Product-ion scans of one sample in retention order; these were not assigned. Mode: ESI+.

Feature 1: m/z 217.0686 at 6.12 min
                 Ion m/z    RelativeIntensity [%]
                  81.034                      2.2
                  84.081                      2.5
                  86.097                      2.3
                  87.044                      4.0
                 104.907                      2.2
                 105.070                      1.9
                 107.086                      2.5
                 127.039                      2.7
                 161.013                      3.1
                 177.008                      2.3
                 188.924                      3.1
                 189.008                      2.7
                 189.092                      2.3
                 190.967                      2.6
                 197.832                      2.1
                 198.112                      2.3
                 217.069                    100.0

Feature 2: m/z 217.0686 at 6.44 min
                 Ion m/z    RelativeIntensity [%]
                  83.049                      2.1
                  84.960                      3.7
                  85.118                      1.8
                  86.060                      2.8
                  87.045                      3.1
                 111.044                      4.1
                 130.086                      2.2
                 161.012                      3.9
                 177.008                      3.7
                 177.861                      2.3
                 188.923                      2.3
                 190.969                      3.2
                 198.113                      2.6
                 199.014                      3.1
                 199.114                      3.1
                 213.006                      2.1
                 217.069                    100.0

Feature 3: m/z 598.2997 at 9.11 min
                 Ion m/z    RelativeIntensity [%]
                  86.097                     19.2
                 125.000                     10.5
                 184.074                    100.0

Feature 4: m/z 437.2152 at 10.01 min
                 Ion m/z    RelativeIntensity [%]
                  79.054                     52.5
                  81.070                    100.0
                  93.070                     74.3
                  95.049                     60.5
                  95.086                     87.0
                  99.044                     54.0
                 105.070                     57.1
                 107.086                     89.8
                 109.065                     77.3
                 119.086                     59.2
                 121.101                     54.1
                 123.081                     75.2
                 125.096                     89.3
                 131.086                     59.1
                 133.102                     55.4
                 149.096                     60.1
                 419.234                     63.5
                 419.280                     56.9

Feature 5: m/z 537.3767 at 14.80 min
                 Ion m/z    RelativeIntensity [%]
                 281.295                     23.2
                 282.279                    100.0
                 299.306                     16.5
                 537.379                     17.9

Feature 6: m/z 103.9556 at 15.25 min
                 Ion m/z    RelativeIntensity [%]
                  80.940                     22.6
                  87.044                    100.0
                  91.782                     17.4
                  96.191                     18.6

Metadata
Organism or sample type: Solanum lycopersicum
Mass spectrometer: Q Exactive
Material: Endocarp
Method: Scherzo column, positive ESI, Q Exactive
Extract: methanol-water (1:1)
Study: Tomato Endophyte Positive Mode
Keywords: Tomato, Endophyte
Repository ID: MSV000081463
